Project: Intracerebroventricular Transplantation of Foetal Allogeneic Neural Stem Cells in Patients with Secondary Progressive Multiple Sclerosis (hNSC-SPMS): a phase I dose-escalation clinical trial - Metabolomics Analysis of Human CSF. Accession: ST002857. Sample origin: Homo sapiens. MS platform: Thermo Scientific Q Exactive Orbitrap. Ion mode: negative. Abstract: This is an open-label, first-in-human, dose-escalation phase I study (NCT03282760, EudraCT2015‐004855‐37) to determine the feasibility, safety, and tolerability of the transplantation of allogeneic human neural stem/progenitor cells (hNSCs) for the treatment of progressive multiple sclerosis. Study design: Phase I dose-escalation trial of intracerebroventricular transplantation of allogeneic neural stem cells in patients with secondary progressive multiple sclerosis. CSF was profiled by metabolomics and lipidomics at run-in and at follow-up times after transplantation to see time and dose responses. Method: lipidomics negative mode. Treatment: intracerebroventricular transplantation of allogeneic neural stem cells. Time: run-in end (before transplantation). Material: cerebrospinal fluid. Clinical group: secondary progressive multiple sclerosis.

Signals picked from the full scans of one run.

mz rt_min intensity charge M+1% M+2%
176.858 0.16 7.8e5 - - -
191.019 0.18 3.9e6 - - -
134.894 0.18 2.0e6 - - -
180.859 0.18 1.3e6 - - -
177.859 0.18 9.0e5 - - -
178.858 0.18 8.7e5 - - -
174.860 0.18 8.5e5 - - -
182.861 0.18 5.7e5 - - -
182.856 0.18 4.7e5 - - -
179.859 0.18 4.5e5 - - -
180.855 0.18 2.3e5 - - -
268.801 0.20 1.1e7 - - -
270.798 0.20 7.2e6 - - -
266.804 0.20 6.7e6 - - -
502.633 0.20 3.1e6 - - -
560.592 0.20 2.9e6 - - -
562.589 0.20 2.4e6 - - -
326.760 0.20 2.4e6 - - -
444.674 0.20 2.4e6 - - -
500.636 0.20 2.3e6 - - -
210.842 0.20 2.3e6 - - -
272.795 0.20 2.3e6 - - -
504.630 0.20 2.2e6 - - -
442.677 0.20 2.2e6 - - -
328.757 0.20 2.0e6 - - -
558.595 0.20 1.9e6 - - -
794.424 0.20 1.9e6 - - -
208.845 0.20 1.7e6 - - -
446.672 0.20 1.6e6 - - -
796.421 0.20 1.5e6 - - -
564.586 0.20 1.4e6 - - -
792.427 0.20 1.3e6 - - -
324.763 0.20 1.2e6 - - -
212.839 0.20 1.1e6 - - -
384.719 0.20 1.1e6 - - -
618.551 0.20 1.1e6 1 30 97
798.418 0.20 1.1e6 - - -
506.627 0.20 1.0e6 - - -
678.507 0.20 1.0e6 - - -
135.029 0.20 9.9e5 - - -
440.680 0.20 8.7e5 - - -
676.510 0.20 8.6e5 1 33 -
736.465 0.20 8.1e5 - - -
498.639 0.20 7.8e5 - - -
330.754 0.20 7.6e5 - - -
734.468 0.20 7.2e5 - - -
680.504 0.20 7.1e5 - - -
790.430 0.20 6.8e5 - - -
145.061 0.20 6.3e5 - - -
738.462 0.20 6.2e5 - - -
448.669 0.20 6.1e5 - - -
388.713 0.20 5.9e5 - - -
622.545 0.20 5.6e5 - - -
556.598 0.20 5.5e5 - - -
616.554 0.20 5.4e5 - - -
800.415 0.20 5.2e5 - - -
566.583 0.20 5.1e5 - - -
154.880 0.20 4.7e5 - - -
382.722 0.20 4.7e5 - - -
970.297 0.20 4.6e5 - - -
1030.253 0.20 4.3e5 - - -
968.300 0.20 4.3e5 - - -
674.513 0.20 4.3e5 - - -
1028.256 0.20 4.1e5 - - -
274.793 0.20 3.9e5 - - -
854.380 0.20 3.7e5 - - -
1026.259 0.20 3.7e5 - - -
852.383 0.20 3.6e5 - - -
972.294 0.20 3.6e5 - - -
508.624 0.20 3.6e5 - - -
810.399 0.20 3.4e5 - - -
682.501 0.20 3.2e5 - - -
649.527 0.20 3.1e5 - - -
624.542 0.20 3.1e5 - - -
740.460 0.20 3.0e5 - - -
576.566 0.20 3.0e5 - - -
732.471 0.20 2.9e5 - - -
789.469 0.20 2.9e5 - - -
910.342 0.20 2.8e5 - - -
648.529 0.20 2.8e5 - - -
912.339 0.20 2.7e5 - - -
787.472 0.20 2.7e5 - - -
974.291 0.20 2.6e5 - - -
808.401 0.20 2.6e5 - - -
589.571 0.20 2.6e5 - - -
590.570 0.20 2.6e5 - - -
578.563 0.20 2.6e5 - - -
812.395 0.20 2.5e5 - - -
856.377 0.20 2.5e5 - - -
460.649 0.20 2.1e5 - - -
518.607 0.20 2.1e5 - - -
189.040 0.20 2.0e5 - - -
574.569 0.20 2.0e5 - - -
332.751 0.20 2.0e5 - - -
516.610 0.20 1.9e5 - - -
791.466 0.20 1.9e5 - - -
520.604 0.20 1.8e5 - - -
458.651 0.20 1.8e5 - - -
914.335 0.20 1.6e5 - - -
646.532 0.20 1.6e5 - - -
